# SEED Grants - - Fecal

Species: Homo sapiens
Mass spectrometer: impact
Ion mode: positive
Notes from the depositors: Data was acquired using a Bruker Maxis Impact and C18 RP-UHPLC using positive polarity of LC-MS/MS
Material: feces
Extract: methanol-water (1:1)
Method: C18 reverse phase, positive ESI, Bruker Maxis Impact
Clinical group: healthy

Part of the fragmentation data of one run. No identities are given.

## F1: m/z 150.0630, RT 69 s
77.0389 95
92.0250 111
95.0497 292
105.0336 1000
106.0372 111
109.0389 66
110.0363 72
117.0202 55
119.0130 104
122.0179 85
123.0414 98
125.0213 74
134.0234 160
134.0930 59
134.9389 57
137.0238 374
137.0611 104

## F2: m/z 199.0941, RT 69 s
84.9596 117
93.0576 148
94.0604 83
105.0359 111
106.9921 158
107.0484 480
133.0432 116
137.0596 103
138.9649 158
139.0067 83
140.9605 92
149.0376 164
151.0533 229
156.9743 359
158.9706 216
167.0498 261
174.9821 1000
176.9801 658
177.0350 98
194.9895 284
195.0444 180
197.0164 86

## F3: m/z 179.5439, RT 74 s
84.9603 310
91.0516 376
97.9685 239
105.0463 247
107.9959 286
108.0833 434
110.0366 242
116.9331 242
117.0036 253
119.0466 338
123.0446 569
133.0771 236
135.0921 613
137.0598 764
149.1083 255
152.9537 558
156.9727 461
161.1074 590
170.9622 239
174.9866 1000
176.1193 239
176.9782 231

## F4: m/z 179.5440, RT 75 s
56.9632 180
91.0543 251
107.9983 251
108.0796 328
123.0424 272
129.0196 293
134.9430 354
135.0885 311
137.0599 248
137.1070 239
138.9609 204
149.1092 206
152.9537 574
156.9735 499
158.9730 220
170.9624 361
174.9845 1000
175.9860 178
176.1179 391
176.9800 316

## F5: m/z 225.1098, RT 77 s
84.9602 178
85.0267 93
105.0309 103
105.0443 121
109.0753 100
123.0783 112
134.0965 507
135.0987 112
137.0569 75
138.9635 152
149.0612 135
156.9727 332
174.0445 124
174.9848 1000
176.9809 229
184.9680 520
194.9953 147
197.0082 71
201.0416 148
202.9797 76
219.0246 73
225.1076 99

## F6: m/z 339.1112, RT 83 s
105.0348 72
137.0631 37
157.0816 43
163.0265 34
163.0729 49
183.0981 199
197.0125 53
205.1328 41
215.0230 67
225.0743 41
225.1073 44
235.0893 36
267.0518 56
290.8964 62
295.9150 60
305.1843 69
308.9119 55
331.2124 38
337.1055 1000
337.1965 34
339.1115 71

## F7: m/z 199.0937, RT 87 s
81.0711 54
91.0543 53
95.0430 54
97.0062 95
103.0531 50
105.0435 121
106.9892 109
107.0485 245
125.0025 77
138.9587 130
140.9576 96
141.0206 46
152.9514 90
156.9721 315
158.9700 162
170.9625 47
174.9820 1000
175.9700 95
176.9787 664
183.0337 76
192.9845 72
194.9902 239

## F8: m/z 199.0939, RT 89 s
95.0486 98
97.0065 70
105.0368 66
106.9919 82
107.0482 264
120.9537 70
125.0029 125
138.9620 91
140.9593 111
147.0338 49
152.9489 49
156.9717 273
157.9678 67
158.9686 263
170.9641 55
174.9826 1000
175.9839 64
176.9799 840
191.0567 51
192.9863 79
194.9906 303
197.0132 87

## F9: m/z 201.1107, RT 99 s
95.0499 56
95.0865 71
98.9754 70
99.0430 145
105.0422 65
106.9914 98
107.0480 110
125.0016 81
125.0590 89
128.9879 58
138.9628 82
139.0737 65
140.9584 155
145.0190 60
146.9975 63
156.9736 77
158.9705 295
174.9831 337
175.9809 89
176.9797 1000
184.9678 73
194.9921 407

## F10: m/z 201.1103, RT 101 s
91.0546 110
95.0504 83
97.0062 70
97.0639 62
99.0427 138
106.9923 81
116.9278 64
123.0766 76
125.0008 119
129.0226 61
138.9646 66
140.9613 83
145.0173 72
156.9749 114
158.9693 173
173.0547 65
174.9843 348
175.9841 98
176.9801 1000
184.9670 107
193.0003 85
194.9949 214

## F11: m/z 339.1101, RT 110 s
105.0329 108
149.0622 58
169.0499 132
181.0494 61
197.0123 51
199.0292 52
211.0747 472
213.0546 201
215.0243 117
217.0393 114
225.0066 65
225.0894 53
235.0467 108
241.0398 51
243.0162 68
261.0288 163
277.0355 76
304.0931 63
308.9071 53
322.1059 654
323.1125 203
337.1060 1000

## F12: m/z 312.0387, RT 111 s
105.0332 390
108.0424 36
149.0590 1000
150.0596 35
151.0402 46
169.0480 37
189.0417 32
199.0277 77
215.0222 33
217.0390 64
225.0038 60
235.0508 40
243.0200 87
243.0550 33
246.0103 35
258.9362 36
261.0290 343
276.9031 58
276.9518 32
286.9326 34
294.9184 126
310.1070 59

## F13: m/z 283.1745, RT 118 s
84.9599 98
89.0588 148
105.0324 202
137.0585 140
151.0383 226
171.0305 80
179.0018 94
181.0188 134
197.0122 107
197.0502 86
199.0287 374
209.0668 68
215.0238 88
215.0592 122
217.0373 1000
218.0446 71
235.0483 538
259.0460 100
261.0264 138
265.0317 101
265.1461 72
267.1671 74

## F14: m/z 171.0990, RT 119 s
68.9958 130
78.9965 61
81.0344 74
84.9576 71
97.0289 60
99.0017 92
105.0439 56
109.0280 63
111.0078 1000
122.0179 54
126.0308 190
134.9419 100
141.0536 415
142.0602 78
151.0382 88
152.9513 64

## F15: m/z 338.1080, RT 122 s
109.0525 28
137.0599 57
197.0120 33
199.0282 28
213.0538 316
215.0230 33
217.0399 37
260.0220 44
261.0327 31
275.0416 41
276.1041 26
276.9091 49
287.0450 30
289.0754 40
294.1108 27
294.9199 122
304.0960 66
307.0817 52
312.9298 86
322.1072 1000
323.1110 111
338.1110 101

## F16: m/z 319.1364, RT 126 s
105.0324 29
137.0583 31
149.0582 37
151.0658 28
161.0667 35
179.0025 26
185.0488 32
203.0614 51
205.0637 41
205.0941 26
207.0537 34
215.0245 28
221.0717 37
221.0923 56
233.0712 36
251.0806 22
261.1292 251
262.1355 26
303.1420 154
304.1474 26
317.1512 23
319.1365 1000

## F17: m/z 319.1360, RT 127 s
137.0611 24
149.0603 25
150.0625 36
161.0629 26
161.1087 24
163.0267 20
177.0424 19
203.0599 29
205.0587 20
207.0569 19
221.0697 21
221.0921 33
223.0906 17
233.0704 52
248.9437 20
251.0835 29
261.0955 23
261.1310 221
262.1358 29
303.1417 126
304.1434 16
319.1365 1000

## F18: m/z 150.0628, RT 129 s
77.0388 139
95.0489 104
105.0332 1000
106.0375 91
107.0734 72
122.0168 47
133.9788 46
142.9820 43

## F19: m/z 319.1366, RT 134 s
137.0617 76
149.0582 133
150.0630 67
151.0391 67
161.1059 78
181.0490 82
203.0580 74
217.0692 61
219.0549 61
221.0709 80
223.0278 85
230.9282 94
233.0710 74
241.0394 189
244.0257 72
259.0474 368
259.0923 69
261.1318 406
269.0333 77
303.1421 552
317.1205 123
319.1374 1000

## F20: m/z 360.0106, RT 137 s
87.0449 47
105.0325 521
106.0362 47
140.0427 51
149.0602 51
163.0756 654
164.0791 57
171.0627 53
181.0492 1000
182.0531 120
199.0604 37
201.1237 31
207.0441 33
211.0766 35
219.0561 31
223.0302 33
259.0523 42
273.0613 30
279.1075 34
285.0557 45
357.2033 58
358.1854 33

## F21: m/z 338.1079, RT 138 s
107.0532 182
149.0602 206
151.0403 150
181.0521 118
197.0768 115
206.1179 806
212.0701 130
215.0199 115
219.0522 178
241.0424 139
252.0357 122
255.0727 120
259.0495 292
267.0502 116
276.9070 247
294.9168 665
295.9227 133
296.9128 130
312.9272 575
319.2000 368
336.2298 215
338.1092 1000

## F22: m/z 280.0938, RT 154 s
92.0492 363
93.0538 38
95.0601 44
107.0597 23
108.0439 558
109.0469 46
110.0594 54
120.0548 26
122.0707 74
123.0778 37
124.0865 1000
125.0723 41
125.0892 82
156.0111 451
157.0142 44
186.0329 157
204.0437 567
205.0459 54
206.0399 26
213.1132 190
214.1167 32
280.0945 25

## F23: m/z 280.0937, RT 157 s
92.0492 355
93.0539 38
95.0599 40
107.0594 25
108.0439 567
109.0471 43
110.0592 55
120.0556 20
122.0707 75
123.0780 36
124.0864 1000
125.0715 37
125.0891 79
156.0113 487
157.0141 41
186.0330 149
204.0435 601
205.0460 59
206.0408 28
213.1131 191
214.1161 37
280.0942 28

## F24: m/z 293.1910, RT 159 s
81.0700 222
84.0798 119
95.0836 45
99.0448 86
101.0222 70
102.0908 763
103.0945 37
123.1157 488
124.1189 57
128.1072 75
139.0393 137
145.0491 729
146.0558 60
193.1379 75
197.0118 48
202.1070 1000
203.1103 92
204.0427 44
215.0225 58
228.1246 67
279.1696 37
291.1703 52

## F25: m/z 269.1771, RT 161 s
93.0690 96
105.0695 153
107.0847 112
109.0998 95
119.0851 124
122.0823 100
123.1149 118
133.1004 233
135.0815 132
145.0494 170
145.1002 124
147.1159 133
173.1314 94
179.1055 178
193.1257 124
202.1070 117
205.1682 145
233.1623 411
251.1741 1000
252.1768 125
267.1189 93
267.1579 159

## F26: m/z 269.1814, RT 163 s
122.0833 140
123.1148 98
129.0686 72
135.0911 70
140.0928 80
144.0803 90
145.0489 117
159.0799 153
165.1370 78
177.0436 93
177.1382 96
193.1318 255
195.0545 96
202.1067 145
205.1693 275
233.1639 686
234.1683 67
249.1549 103
251.1748 1000
252.1794 107
267.1195 103
267.1583 188

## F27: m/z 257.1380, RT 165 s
81.0696 372
84.0804 277
102.0904 1000
123.1165 275
133.0641 235
137.0594 839
143.0280 223
145.0495 645
152.0303 879
159.0387 408
161.0334 172
168.0431 201
171.0355 172
172.0455 247
174.0373 159
189.0465 165
202.1083 574
207.0780 171
216.9404 154
234.9506 770
236.9465 183
252.9556 276

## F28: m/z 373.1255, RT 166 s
105.0320 65
129.0700 35
137.0600 35
149.0591 60
159.0798 31
162.0553 72
219.1498 43
225.0967 30
241.0773 29
243.0865 34
245.0688 28
247.0843 30
247.9316 38
249.1105 30
327.0886 35
353.1080 29
353.2071 76
354.8821 72
358.1078 29
371.1096 29
371.2153 380
373.1250 1000

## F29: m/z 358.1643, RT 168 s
105.0334 30
163.0753 33
183.0810 34
211.0747 1000
212.0786 139
225.0900 118
226.0937 21
241.0836 39
245.0957 43
249.0910 49
263.1076 51
267.1015 35
273.0891 24
284.1275 43
285.1123 129
286.1162 24
291.1005 29
358.1641 313

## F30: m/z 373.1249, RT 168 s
89.0596 1000
133.0852 549
134.0912 66
137.0595 56
147.0437 55
149.0587 123
162.0531 101
177.1098 112
181.0448 73
187.0269 72
205.0905 144
235.1422 74
239.1748 54
243.0988 58
247.9334 101
351.9558 52
353.2078 83
354.8866 155
358.1029 58
371.1665 61
371.2144 400
373.1259 593

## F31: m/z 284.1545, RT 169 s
84.0806 58
99.0463 56
137.0591 50
143.0924 73
145.0496 48
159.0312 74
160.0742 76
165.0905 80
172.0601 88
183.0755 51
189.0426 54
195.0550 64
197.0497 58
215.0591 92
217.0749 51
219.0544 49
233.0707 113
244.9353 59
265.1412 1000
266.1454 195
282.1365 90
284.1547 391

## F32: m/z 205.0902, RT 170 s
100.9899 463
107.0477 151
119.0007 511
121.0644 190
126.0442 345
137.0125 334
139.0521 471
142.9999 149
145.0163 463
147.0471 140
148.0573 207
151.0056 136
161.0643 773
163.0272 1000
169.0140 133
174.9838 265
179.0221 125
181.0379 900
183.0786 373
187.0090 165
187.0258 157
189.0425 411

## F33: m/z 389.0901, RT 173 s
121.0650 278
137.0593 93
151.0386 237
153.0561 125
193.0548 86
205.0178 199
209.0367 106
211.0755 146
220.9888 298
223.0283 376
227.0697 90
233.0725 104
239.0002 494
241.0375 1000
259.0488 140
277.0851 97
313.1064 91
321.0698 118
351.0383 146
386.2371 285
387.1049 126
387.2421 96

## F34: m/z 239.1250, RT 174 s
105.0343 24
107.0478 26
109.0755 47
110.0832 191
121.0279 30
121.0635 24
123.0904 95
124.0984 25
135.0431 54
137.1060 29
179.1192 21
187.0282 21
193.0424 40
193.1694 156
197.1301 29
205.0164 25
221.1642 1000
222.1673 83
223.0280 55
239.1252 94

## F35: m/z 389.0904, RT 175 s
107.0491 113
121.0639 280
149.0596 194
151.0380 259
179.0717 158
195.0089 120
205.0173 255
217.0707 115
220.9888 344
223.0269 552
238.9998 670
241.0376 1000
247.0851 133
259.0494 219
259.0805 114
351.0291 145
374.1494 115
386.2380 579
387.0974 137
387.1660 113
387.2151 138
387.2407 214

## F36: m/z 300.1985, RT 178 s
81.0699 151
84.0805 140
99.0436 132
102.0909 775
115.0388 105
123.1164 460
128.1062 88
145.0490 354
159.0651 235
175.0290 59
193.0373 82
193.1386 80
195.0320 105
202.1068 823
203.1106 57
213.0431 379
216.1217 329
228.1212 59
231.0535 1000
232.0562 57
249.0636 601
250.0677 57

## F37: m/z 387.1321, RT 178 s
175.0276 26
193.0374 39
195.0319 78
213.0429 361
214.0460 24
231.0534 1000
232.0562 79
249.0641 882
250.0683 70
385.2327 86
387.1342 40

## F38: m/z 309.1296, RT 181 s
107.0488 59
149.0591 85
165.1372 275
183.0786 50
193.1328 1000
194.1361 86
207.1474 88
211.0744 243
211.1438 298
213.0442 51
219.0628 55
225.0883 59
231.0521 148
234.0856 379
245.0963 61
249.0637 57
263.1067 89
293.1859 857
294.1889 67
307.1144 49
307.1539 48
309.1292 183

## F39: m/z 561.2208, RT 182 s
201.1136 88
211.0747 462
212.0795 103
225.0901 258
249.0733 250
263.1023 117
271.0962 96
273.0925 87
277.1038 270
291.1007 220
309.1250 455
310.1254 97
327.0525 115
327.0907 107
328.0894 118
334.0982 137
337.1046 1000
338.1074 147
364.1078 259
367.1111 135
369.0923 83
559.2761 136

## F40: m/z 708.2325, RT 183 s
211.0749 78
225.0903 26
291.1006 41
309.1115 116
310.1154 23
327.0883 98
327.1197 28
334.0963 72
336.0933 64
345.1327 35
355.1019 25
364.1070 161
365.1333 40
367.1147 1000
368.1183 150
373.1122 74
382.1168 22
385.1248 35
536.1696 418
536.6716 287
537.1730 108
537.6742 28

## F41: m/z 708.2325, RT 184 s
211.0746 73
225.0898 28
291.1008 42
309.1113 114
310.1146 24
327.0882 103
334.0961 77
336.0930 68
345.1324 39
355.1013 24
364.1066 166
365.1330 35
367.1145 1000
368.1178 148
373.1119 82
382.1164 22
385.1244 38
536.1698 438
536.6716 306
537.1730 108
537.6735 24

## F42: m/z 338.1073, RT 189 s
105.0330 211
107.0499 238
120.0793 348
123.0425 229
123.0827 238
153.0545 206
165.0525 207
175.1187 279
181.0459 239
187.0712 213
197.0092 320
215.0210 222
232.0706 238
256.0502 313
259.0687 206
312.9269 285
319.1510 314
319.1977 235
320.1886 204
321.1739 245
336.1946 244
338.1087 1000

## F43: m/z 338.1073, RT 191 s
105.0316 294
123.0429 290
143.0572 286
161.1085 935
167.0737 261
175.1221 277
179.0022 409
181.0491 395
193.1335 355
197.0104 484
215.0253 876
237.1612 244
241.0032 288
259.0132 1000
261.1044 303
268.0911 281
319.1528 390
320.1962 913
321.2098 262
336.1470 312
336.1910 418
338.1085 591

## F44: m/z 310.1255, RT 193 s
103.0389 76
149.0585 59
162.0517 60
180.0623 849
181.0612 86
193.1335 131
211.0744 381
215.0226 65
222.0734 69
225.0887 162
231.0841 62
235.0772 67
237.0893 60
247.0836 76
249.0908 93
251.1736 59
282.0920 56
290.1784 67
293.1872 260
308.1518 57
308.1870 84
310.1266 1000

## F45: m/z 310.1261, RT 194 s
149.0589 164
155.0846 115
179.0853 135
180.0618 578
181.0591 163
193.1334 302
211.0741 1000
219.0811 157
225.0900 943
231.0820 203
235.0767 252
237.0907 229
247.0840 245
249.0895 176
251.1065 163
251.1757 139
277.1911 122
293.1850 450
294.1880 151
308.1554 200
308.1853 196
310.1243 719

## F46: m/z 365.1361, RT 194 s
105.0333 95
137.0585 146
149.0595 140
151.0365 133
163.0747 104
167.0701 546
181.0490 191
209.0803 99
211.0759 125
225.0891 136
229.0743 96
235.1324 88
267.1697 90
275.0798 88
317.0570 96
331.0482 130
347.1578 92
349.1617 111
349.2061 113
363.1449 107
363.1873 262
365.1378 1000

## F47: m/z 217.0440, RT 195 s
91.0529 41
105.0353 66
109.1014 36
115.0536 35
129.0687 48
134.0189 39
143.0262 189
144.0518 35
152.0306 1000
153.0692 48
157.0648 52
159.0393 39
161.0357 273
165.0695 84
166.0303 175
168.0545 34
171.0377 32
175.0314 52
181.0634 43
197.0117 70
211.0758 56
215.0206 91

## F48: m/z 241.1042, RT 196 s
105.0311 66
109.0646 60
143.0248 191
144.0426 122
151.0355 70
152.0304 1000
153.1378 116
156.0427 63
157.0218 60
157.0512 68
161.0356 235
164.0599 69
165.0405 64
166.0288 497
167.0341 83
175.0323 301
182.0397 90
193.1641 57
211.0730 73
221.1614 121
239.1188 79
239.1735 106

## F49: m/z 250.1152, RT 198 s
115.0534 222
116.0611 218
128.0614 437
129.0693 790
131.0849 416
141.0697 474
142.0767 314
144.0565 473
145.0631 307
146.0720 186
157.0644 532
158.0715 211
159.0803 1000
161.0592 225
161.0962 209
170.0729 412
171.0791 262
173.0589 206
187.0745 443
189.0554 255
203.0697 503
204.0768 525

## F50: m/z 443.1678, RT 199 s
159.0795 92
167.0697 105
181.0515 98
187.0752 99
211.0749 133
213.0905 101
225.0906 334
226.0912 74
233.0808 86
235.0753 112
247.0742 70
249.1115 678
250.1163 180
251.1142 118
261.0908 73
265.0867 149
267.0873 130
307.0991 77
325.1067 115
387.1139 103
441.2476 131
443.1689 1000

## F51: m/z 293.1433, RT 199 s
179.0011 324
181.0421 223
183.0799 290
185.0835 615
197.0108 497
199.0737 234
207.0809 334
211.0757 977
215.0230 1000
219.0815 222
225.0901 278
233.0686 282
235.0753 721
237.0903 345
249.0912 220
251.0806 285
253.0857 521
259.1107 222
271.1324 222
277.1243 252
291.1211 282
293.1404 719

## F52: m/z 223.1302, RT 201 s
81.0703 122
91.0530 144
95.0481 115
97.0652 181
105.0434 144
109.1005 137
141.0227 123
151.0680 144
152.0305 130
152.0627 100
159.0379 182
160.0280 191
162.0301 108
174.9848 160
181.0651 196
185.0491 194
189.0415 107
194.0573 146
203.0599 234
207.0833 135
211.0727 99
223.1294 1000

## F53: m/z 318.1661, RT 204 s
98.9763 164
105.0347 195
107.0485 402
124.0762 141
135.0802 144
149.0592 633
150.0633 694
153.0541 171
161.0651 153
163.0304 160
167.0351 376
181.0494 1000
203.0616 157
207.0512 280
219.0180 185
237.0297 327
243.0533 157
245.0683 128
251.0791 173
252.1976 150
270.2067 306
315.6585 281

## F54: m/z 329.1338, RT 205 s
149.0596 320
181.0641 172
197.0585 178
199.0755 881
203.0590 319
211.0731 350
219.0812 211
223.0759 841
224.0814 156
225.0552 418
225.0904 263
227.0712 522
229.0752 284
237.0914 1000
241.0866 716
247.0854 371
249.0913 282
267.1010 193
275.1075 210
283.1220 279
293.1159 177
301.1333 417

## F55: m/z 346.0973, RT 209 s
152.0324 86
159.0398 100
183.0813 84
192.0449 136
199.0760 220
207.0797 88
211.0758 1000
212.0804 164
225.0898 108
237.0915 201
245.0959 195
249.0906 101
263.1071 239
273.0921 96
291.1021 417
292.1072 79
299.0593 100
311.0599 109
315.0548 93
327.0533 131
329.0714 89
337.0735 73

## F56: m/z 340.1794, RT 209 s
105.0326 477
136.0764 224
163.0764 220
164.0715 489
181.0523 153
197.0574 126
199.0733 265
207.0784 115
211.0760 1000
221.1634 183
239.1741 186
245.0706 166
245.0942 209
263.0840 169
263.1064 309
273.0908 121
291.1028 463
321.2178 297
323.2288 139
337.6750 114
338.1657 294
340.1813 205

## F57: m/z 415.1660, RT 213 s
145.0642 46
167.0704 77
171.0342 40
173.0597 71
189.0443 49
207.0531 42
209.0484 71
211.0759 41
227.0598 361
233.0793 99
245.0701 1000
246.0752 131
251.0828 51
263.0810 981
264.0859 129
277.0955 50
281.0912 95
381.1949 62
392.1894 58
413.2131 55
413.2619 55
415.1697 61

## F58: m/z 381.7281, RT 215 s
89.0599 945
133.0858 1000
144.0770 154
161.0665 185
163.0292 233
173.0373 323
174.0723 210
177.1125 403
196.0860 251
207.0546 501
211.0759 370
218.0990 280
233.0692 398
240.1145 267
251.0805 599
258.1370 252
277.0965 539
321.1228 269
359.1843 457
359.6860 186
365.1514 206
379.2126 166

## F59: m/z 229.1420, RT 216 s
93.0692 161
95.0491 81
97.0658 74
105.0364 71
105.0706 89
109.1036 67
119.0836 72
121.0637 93
121.1004 94
133.1006 90
135.0826 77
144.0437 188
149.0623 172
152.0315 270
165.0677 87
167.0574 75
178.0732 72
185.0736 110
211.0761 82
213.0820 87
227.0590 67
229.1427 1000

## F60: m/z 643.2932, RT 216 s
199.0761 21
211.0761 1000
212.0792 151
225.0919 104
237.0921 48
251.1078 114
253.0871 400
254.0903 74
261.1287 38
267.1024 45
269.1185 145
270.1212 26
275.1075 78
279.1390 211
280.1426 46
293.1183 192
294.1221 50
297.1498 76
311.1292 830
312.1327 179
313.1349 22
329.1397 63

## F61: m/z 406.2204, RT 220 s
89.0598 203
105.0334 1000
133.0858 237
149.0605 453
156.1389 135
163.0280 157
179.0026 196
180.1008 171
181.0424 136
197.0133 303
207.0542 141
215.0230 407
225.0619 119
225.1473 154
230.0719 427
233.0789 270
251.0822 180
267.0540 223
285.0665 379
403.2123 176
403.7107 156
406.2195 933

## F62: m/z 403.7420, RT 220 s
89.0607 205
105.0336 1000
106.0376 166
133.0863 144
149.0604 428
163.0297 258
163.0761 152
167.0700 188
179.0019 195
181.0412 139
197.0137 389
207.0533 171
215.0238 677
222.0836 212
225.0640 163
230.0715 586
233.0785 167
247.0863 177
251.0795 167
267.0547 395
285.0648 627
389.0917 128

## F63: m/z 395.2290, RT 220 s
105.0336 1000
106.0374 87
149.0593 425
160.9910 128
163.0291 233
179.0019 221
181.0418 188
185.1007 86
193.0836 86
197.0123 377
207.0548 111
211.0760 134
215.0227 548
225.0647 107
230.0714 795
249.0441 133
256.0524 102
260.0729 124
267.0564 439
285.0656 521
355.1093 96
389.0938 97
